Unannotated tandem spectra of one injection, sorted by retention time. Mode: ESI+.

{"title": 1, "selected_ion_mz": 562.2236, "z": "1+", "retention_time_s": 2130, "mz_array": [116.053, 172.116, 57.071, 59.991, 204.088, 178.033, 236.061, 123.117, 89.042, 55.055, 173.119, 128.143, 130.069, 148.076, 117.057], "intensity_array": [1000, 706, 437, 279, 209, 143, 75, 72, 57, 38, 37, 30, 27, 25, 25]}

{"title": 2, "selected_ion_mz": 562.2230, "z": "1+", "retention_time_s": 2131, "mz_array": [116.053, 172.116, 57.071, 204.088, 59.991, 178.032, 236.060, 123.117, 89.043, 55.055, 173.119, 128.144], "intensity_array": [1000, 753, 399, 254, 225, 119, 92, 69, 51, 32, 31, 31]}

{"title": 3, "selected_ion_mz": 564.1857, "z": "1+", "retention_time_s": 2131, "mz_array": [148.076, 116.053, 172.116, 57.071, 123.117, 173.119, 149.079, 474.429, 59.991], "intensity_array": [1000, 203, 154, 85, 50, 46, 26, 26, 25]}

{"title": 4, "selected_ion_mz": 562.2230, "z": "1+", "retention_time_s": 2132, "mz_array": [116.053, 172.116, 57.071, 204.088, 59.991, 178.033, 236.060, 123.117, 89.043, 173.119, 55.055, 148.076, 191.064, 128.144, 474.433], "intensity_array": [1000, 723, 450, 232, 230, 129, 81, 67, 63, 31, 31, 29, 28, 27, 23]}

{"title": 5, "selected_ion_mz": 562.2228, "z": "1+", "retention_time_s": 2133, "mz_array": [116.053, 172.116, 57.071, 204.088, 59.991, 178.032, 236.060, 123.117, 89.043, 148.076, 55.055, 128.144, 173.119, 191.064, 488.448, 474.432, 311.086], "intensity_array": [1000, 725, 403, 229, 198, 136, 84, 73, 49, 42, 42, 33, 30, 28, 24, 21, 21]}

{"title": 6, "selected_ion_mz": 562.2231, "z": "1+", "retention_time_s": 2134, "mz_array": [116.053, 172.116, 57.071, 204.088, 59.991, 178.033, 123.117, 236.060, 89.043, 148.076, 55.055], "intensity_array": [1000, 694, 478, 239, 235, 144, 91, 61, 50, 24, 22]}

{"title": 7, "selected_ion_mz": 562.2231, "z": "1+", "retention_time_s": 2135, "mz_array": [116.053, 172.116, 57.071, 204.088, 59.991, 178.032, 236.060, 123.118, 89.043, 488.450], "intensity_array": [1000, 844, 424, 233, 219, 137, 90, 80, 43, 20]}

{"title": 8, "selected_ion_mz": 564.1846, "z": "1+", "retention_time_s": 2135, "mz_array": [148.076, 116.053, 172.116, 57.071, 123.117, 149.079], "intensity_array": [1000, 170, 103, 74, 56, 21]}

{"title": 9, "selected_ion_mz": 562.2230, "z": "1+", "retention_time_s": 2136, "mz_array": [116.053, 172.116, 57.071, 204.088, 59.991, 178.033, 123.117, 236.060, 89.043, 148.076, 173.120, 55.055, 488.449, 117.057, 191.064, 474.432, 128.144, 311.084], "intensity_array": [1000, 712, 421, 240, 224, 126, 92, 89, 58, 37, 35, 34, 33, 30, 29, 28, 28, 20]}

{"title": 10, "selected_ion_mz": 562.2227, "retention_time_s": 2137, "mz_array": [172.116, 116.053, 204.088, 236.059, 178.032, 123.117, 89.042, 173.119], "intensity_array": [1000, 788, 246, 145, 76, 62, 24, 23]}

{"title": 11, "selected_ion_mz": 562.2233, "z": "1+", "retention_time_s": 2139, "mz_array": [116.053, 172.116, 57.071, 59.991, 204.088, 178.032, 123.117, 236.060, 89.043, 488.447, 148.076, 128.144, 173.119, 117.057, 55.055, 474.435, 191.065, 130.069], "intensity_array": [1000, 727, 424, 248, 220, 128, 116, 76, 62, 44, 40, 34, 27, 27, 25, 24, 22, 21]}

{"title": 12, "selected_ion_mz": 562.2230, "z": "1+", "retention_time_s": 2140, "mz_array": [116.053, 172.116, 57.071, 204.088, 59.991, 178.033, 123.117, 236.060, 89.042, 148.076, 173.119, 474.429, 128.143, 488.447, 55.055], "intensity_array": [1000, 755, 403, 262, 187, 148, 131, 68, 46, 37, 36, 33, 33, 32, 29]}

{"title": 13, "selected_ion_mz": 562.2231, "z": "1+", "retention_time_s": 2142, "mz_array": [116.053, 172.116, 57.071, 59.991, 204.088, 123.117, 178.033, 236.060, 474.433, 89.043, 148.076, 55.055, 173.120, 488.449, 128.144, 191.065, 117.057, 138.128], "intensity_array": [1000, 780, 420, 220, 220, 151, 132, 94, 51, 49, 46, 40, 38, 36, 29, 24, 24, 22]}

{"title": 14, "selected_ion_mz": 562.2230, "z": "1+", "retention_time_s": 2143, "mz_array": [116.053, 172.116, 57.071, 204.088, 59.991, 123.117, 178.032, 236.060, 89.043, 148.076, 173.119, 191.063, 488.447, 185.031, 59.892, 128.143, 65.913, 55.055, 72.029], "intensity_array": [1000, 704, 467, 264, 245, 117, 101, 94, 32, 31, 30, 27, 25, 24, 22, 21, 21, 21, 20]}

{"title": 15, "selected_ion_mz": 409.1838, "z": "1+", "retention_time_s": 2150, "mz_array": [116.053, 184.025, 172.116, 57.071, 148.076, 59.991, 204.088, 153.061, 223.066, 130.159, 55.055, 89.042, 152.053, 151.045, 126.115, 108.100, 79.947, 180.923, 112.020], "intensity_array": [1000, 611, 601, 559, 219, 219, 210, 179, 98, 40, 36, 34, 31, 29, 24, 24, 21, 21, 21]}

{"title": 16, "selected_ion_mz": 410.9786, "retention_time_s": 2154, "mz_array": [148.076, 116.053, 172.116, 296.295, 341.353, 149.080, 204.088, 59.991, 173.119, 118.049], "intensity_array": [1000, 128, 110, 83, 51, 50, 29, 28, 26, 25]}

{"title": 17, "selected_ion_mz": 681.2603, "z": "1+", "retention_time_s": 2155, "mz_array": [148.076, 116.053, 172.116, 178.033, 57.071, 59.991, 149.080], "intensity_array": [1000, 159, 126, 92, 68, 41, 29]}

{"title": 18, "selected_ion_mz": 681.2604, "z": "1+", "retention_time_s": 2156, "mz_array": [148.076, 116.053, 172.116, 178.032, 57.071, 59.991, 149.079], "intensity_array": [1000, 163, 131, 108, 69, 34, 34]}

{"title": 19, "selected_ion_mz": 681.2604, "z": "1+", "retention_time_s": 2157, "mz_array": [148.076, 116.053, 172.116, 178.032, 57.071, 59.991, 149.079], "intensity_array": [1000, 172, 122, 112, 79, 42, 37]}

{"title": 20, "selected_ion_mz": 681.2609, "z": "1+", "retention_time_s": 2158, "mz_array": [148.076, 116.053, 172.116, 178.032, 57.071, 149.079, 59.991], "intensity_array": [1000, 170, 151, 87, 67, 42, 35]}

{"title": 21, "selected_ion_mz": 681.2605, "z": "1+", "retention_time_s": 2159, "mz_array": [148.076, 116.053, 172.116, 178.032, 57.071, 59.991, 149.080], "intensity_array": [1000, 179, 118, 93, 75, 42, 33]}

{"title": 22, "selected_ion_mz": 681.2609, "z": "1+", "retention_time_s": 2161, "mz_array": [148.076, 116.053, 172.116, 178.033, 57.071, 59.991, 149.079], "intensity_array": [1000, 157, 130, 86, 58, 37, 34]}

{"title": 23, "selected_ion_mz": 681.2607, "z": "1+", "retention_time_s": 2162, "mz_array": [148.076, 116.053, 172.116, 178.033, 57.071, 59.991, 149.080, 204.087], "intensity_array": [1000, 167, 119, 100, 72, 35, 29, 22]}

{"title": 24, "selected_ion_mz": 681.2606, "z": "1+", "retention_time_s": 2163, "mz_array": [148.076, 116.053, 172.116, 178.033, 57.071, 59.991, 149.080], "intensity_array": [1000, 159, 113, 108, 68, 42, 34]}

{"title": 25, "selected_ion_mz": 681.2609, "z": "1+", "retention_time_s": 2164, "mz_array": [148.076, 116.053, 172.116, 178.032, 57.071, 59.991, 149.080], "intensity_array": [1000, 182, 130, 97, 74, 47, 43]}

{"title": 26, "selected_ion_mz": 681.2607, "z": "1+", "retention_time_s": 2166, "mz_array": [148.076, 116.053, 172.116, 178.032, 57.071, 59.991, 149.079], "intensity_array": [1000, 172, 150, 103, 63, 34, 30]}

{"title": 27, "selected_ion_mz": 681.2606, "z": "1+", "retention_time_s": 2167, "mz_array": [148.076, 116.053, 172.116, 178.032, 57.071, 149.079, 59.991], "intensity_array": [1000, 186, 114, 105, 71, 33, 32]}

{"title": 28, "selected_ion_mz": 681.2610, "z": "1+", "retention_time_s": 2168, "mz_array": [148.076, 116.053, 172.116, 178.032, 57.071, 59.991, 149.079], "intensity_array": [1000, 156, 136, 92, 60, 40, 38]}

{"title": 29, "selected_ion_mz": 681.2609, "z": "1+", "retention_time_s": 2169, "mz_array": [148.076, 116.053, 172.116, 178.033, 57.071, 149.079, 59.991], "intensity_array": [1000, 168, 110, 92, 61, 35, 27]}

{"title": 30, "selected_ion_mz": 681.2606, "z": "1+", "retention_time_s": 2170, "mz_array": [148.076, 172.116, 116.053, 178.033, 57.071, 149.080, 59.991], "intensity_array": [1000, 161, 150, 79, 60, 38, 33]}

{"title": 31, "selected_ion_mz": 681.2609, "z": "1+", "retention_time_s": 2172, "mz_array": [148.076, 116.053, 172.116, 178.033, 57.071, 59.991, 149.080], "intensity_array": [1000, 167, 131, 96, 63, 47, 34]}

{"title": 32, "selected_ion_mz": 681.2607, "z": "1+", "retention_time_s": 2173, "mz_array": [148.076, 172.116, 116.053, 178.032, 57.071, 59.991, 149.079], "intensity_array": [1000, 169, 165, 88, 68, 35, 25]}

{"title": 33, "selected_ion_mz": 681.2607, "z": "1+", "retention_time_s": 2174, "mz_array": [148.076, 116.053, 172.116, 178.032, 57.071, 59.991], "intensity_array": [1000, 193, 135, 105, 80, 28]}

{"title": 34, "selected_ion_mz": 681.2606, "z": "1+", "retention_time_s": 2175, "mz_array": [148.076, 116.053, 172.116, 178.033, 57.071, 149.079, 59.991], "intensity_array": [1000, 170, 134, 99, 58, 35, 32]}

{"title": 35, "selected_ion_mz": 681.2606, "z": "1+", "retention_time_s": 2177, "mz_array": [148.076, 116.053, 172.116, 178.033, 57.071, 149.079, 59.991], "intensity_array": [1000, 177, 132, 93, 74, 33, 31]}

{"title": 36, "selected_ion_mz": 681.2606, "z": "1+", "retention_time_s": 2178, "mz_array": [148.076, 172.116, 116.053, 178.032, 57.071, 149.079, 59.991], "intensity_array": [1000, 162, 128, 87, 63, 43, 33]}

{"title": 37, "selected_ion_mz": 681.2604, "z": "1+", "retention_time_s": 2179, "mz_array": [148.076, 116.053, 172.116, 178.032, 57.071, 149.079], "intensity_array": [1000, 160, 148, 109, 44, 43]}

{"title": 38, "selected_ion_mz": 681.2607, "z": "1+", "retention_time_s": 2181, "mz_array": [148.076, 116.053, 172.116, 178.033, 57.071, 59.991, 204.088, 149.080], "intensity_array": [1000, 163, 154, 95, 66, 41, 30, 30]}

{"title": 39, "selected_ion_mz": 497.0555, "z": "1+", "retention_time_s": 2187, "mz_array": [172.116, 236.060, 116.053, 268.032, 204.088, 57.071, 59.991, 173.118, 148.076], "intensity_array": [1000, 368, 337, 321, 277, 94, 59, 48, 47]}

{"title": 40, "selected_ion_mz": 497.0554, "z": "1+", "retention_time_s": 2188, "mz_array": [172.116, 236.060, 268.032, 204.088, 116.053, 57.071, 173.120, 59.991, 237.063, 71.086], "intensity_array": [1000, 425, 358, 279, 266, 100, 43, 41, 28, 23]}

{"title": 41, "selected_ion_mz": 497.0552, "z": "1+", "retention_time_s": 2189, "mz_array": [172.116, 116.053, 236.060, 204.088, 268.032, 57.071, 59.991, 173.119], "intensity_array": [1000, 399, 376, 269, 258, 135, 55, 40]}

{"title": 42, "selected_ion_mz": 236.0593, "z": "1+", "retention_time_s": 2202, "mz_array": [116.053, 172.116, 57.071, 166.087, 59.991, 236.056, 173.119, 193.101, 148.076], "intensity_array": [1000, 829, 461, 212, 183, 80, 50, 48, 27]}

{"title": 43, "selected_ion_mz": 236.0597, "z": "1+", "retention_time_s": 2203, "mz_array": [116.053, 172.116, 57.071, 59.991, 166.087, 236.060, 193.100, 173.119, 117.056, 148.076], "intensity_array": [1000, 957, 411, 205, 184, 81, 49, 48, 34, 31]}

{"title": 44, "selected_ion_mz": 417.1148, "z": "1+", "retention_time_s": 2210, "mz_array": [148.076, 172.116, 236.060, 116.053, 57.071, 149.079, 59.991, 173.119], "intensity_array": [1000, 676, 342, 286, 100, 45, 40, 28]}

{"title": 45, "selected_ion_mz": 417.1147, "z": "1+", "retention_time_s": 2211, "mz_array": [148.076, 172.116, 116.053, 236.060, 57.071, 59.991, 149.079, 173.120], "intensity_array": [1000, 678, 337, 277, 110, 59, 44, 25]}

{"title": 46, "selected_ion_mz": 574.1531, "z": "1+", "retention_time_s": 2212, "mz_array": [116.053, 172.116, 204.088, 57.071, 59.991, 236.059, 89.043, 76.033, 175.120, 130.069, 374.334, 481.050, 384.165, 242.805], "intensity_array": [1000, 667, 521, 461, 246, 204, 70, 53, 51, 50, 47, 46, 44, 43]}

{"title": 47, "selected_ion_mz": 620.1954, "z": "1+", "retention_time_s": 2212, "mz_array": [116.053, 172.116, 148.076, 204.088, 57.071, 59.991, 268.031, 164.053, 89.043, 55.055, 128.144, 130.068, 236.061, 173.119, 56.971, 543.688], "intensity_array": [1000, 825, 616, 481, 419, 230, 149, 121, 89, 46, 41, 40, 32, 24, 22, 22]}

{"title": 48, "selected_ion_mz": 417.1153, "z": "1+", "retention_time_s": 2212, "mz_array": [148.076, 172.116, 236.060, 116.053, 57.071, 170.118], "intensity_array": [1000, 578, 416, 388, 58, 28]}

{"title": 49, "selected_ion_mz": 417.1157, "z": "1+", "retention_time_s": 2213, "mz_array": [148.076, 172.116, 116.053, 236.060, 57.071, 59.991, 149.080, 173.119], "intensity_array": [1000, 655, 331, 307, 72, 41, 30, 25]}

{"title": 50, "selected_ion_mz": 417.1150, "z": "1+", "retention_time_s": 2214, "mz_array": [148.076, 172.116, 236.060, 116.053, 57.071, 149.079, 59.991], "intensity_array": [1000, 761, 367, 312, 84, 47, 42]}

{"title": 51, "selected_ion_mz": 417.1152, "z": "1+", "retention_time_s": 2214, "mz_array": [148.076, 172.116, 236.060, 116.053, 57.071, 59.991, 149.079, 349.310, 140.899, 288.317], "intensity_array": [1000, 781, 353, 339, 49, 43, 38, 26, 23, 20]}

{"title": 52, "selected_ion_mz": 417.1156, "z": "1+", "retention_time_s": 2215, "mz_array": [148.076, 172.116, 116.053, 236.060, 57.071, 59.991, 149.079, 173.119], "intensity_array": [1000, 702, 327, 309, 92, 41, 36, 29]}

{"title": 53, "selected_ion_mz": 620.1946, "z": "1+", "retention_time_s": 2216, "mz_array": [116.053, 172.116, 148.076, 204.088, 57.071, 59.991, 89.043, 164.053, 268.032, 55.055, 589.579, 331.159, 236.059, 242.242], "intensity_array": [1000, 949, 702, 580, 342, 274, 140, 80, 75, 43, 38, 35, 32, 30]}

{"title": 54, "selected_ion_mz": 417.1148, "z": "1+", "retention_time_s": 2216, "mz_array": [148.076, 172.116, 236.060, 116.053, 57.071, 149.080, 381.330, 173.118, 253.292], "intensity_array": [1000, 815, 443, 302, 50, 34, 30, 27, 25]}

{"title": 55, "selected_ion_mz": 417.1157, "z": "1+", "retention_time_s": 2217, "mz_array": [148.076, 172.116, 116.053, 236.060, 57.071, 59.991, 149.080, 173.120], "intensity_array": [1000, 718, 336, 331, 93, 52, 36, 23]}

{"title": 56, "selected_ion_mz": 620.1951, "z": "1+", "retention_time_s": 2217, "mz_array": [116.053, 172.116, 148.076, 204.088, 57.071, 59.991, 268.032, 164.053, 55.055, 89.043, 72.928, 50.987, 312.343, 150.042, 127.104, 446.388], "intensity_array": [1000, 908, 751, 525, 401, 259, 176, 76, 49, 49, 40, 39, 38, 37, 36, 34]}

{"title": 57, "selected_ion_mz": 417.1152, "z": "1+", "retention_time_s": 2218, "mz_array": [148.076, 172.116, 236.060, 116.053, 57.071, 400.740, 392.955, 321.119, 59.991], "intensity_array": [1000, 762, 350, 235, 42, 32, 30, 29, 28]}

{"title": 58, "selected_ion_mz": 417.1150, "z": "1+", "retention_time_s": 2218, "mz_array": [148.076, 172.116, 236.060, 116.053, 57.071, 59.991, 149.079, 173.120], "intensity_array": [1000, 702, 334, 280, 81, 44, 37, 29]}

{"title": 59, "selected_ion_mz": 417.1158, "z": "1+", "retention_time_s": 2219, "mz_array": [148.076, 172.116, 236.060, 116.053, 57.071, 149.079, 59.991, 173.119], "intensity_array": [1000, 701, 342, 292, 84, 36, 35, 31]}

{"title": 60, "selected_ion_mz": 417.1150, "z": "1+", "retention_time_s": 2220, "mz_array": [148.076, 172.116, 236.060, 116.053, 57.071], "intensity_array": [1000, 664, 350, 229, 61]}

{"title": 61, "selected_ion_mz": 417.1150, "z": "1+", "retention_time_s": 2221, "mz_array": [148.076, 172.116, 236.060, 116.053, 57.071, 149.079, 59.991], "intensity_array": [1000, 728, 344, 312, 63, 43, 38]}

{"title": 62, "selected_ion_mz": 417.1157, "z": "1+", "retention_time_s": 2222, "mz_array": [148.076, 172.116, 236.060, 116.053, 57.071, 149.080, 59.991, 173.119], "intensity_array": [1000, 734, 378, 293, 69, 40, 39, 27]}

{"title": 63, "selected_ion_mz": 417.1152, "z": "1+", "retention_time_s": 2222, "mz_array": [148.076, 172.116, 236.060, 116.053, 57.071, 149.079, 59.991, 173.119], "intensity_array": [1000, 708, 388, 263, 66, 48, 40, 24]}

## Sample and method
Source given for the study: environmental samples
Method: hydroxyl derivatization
Data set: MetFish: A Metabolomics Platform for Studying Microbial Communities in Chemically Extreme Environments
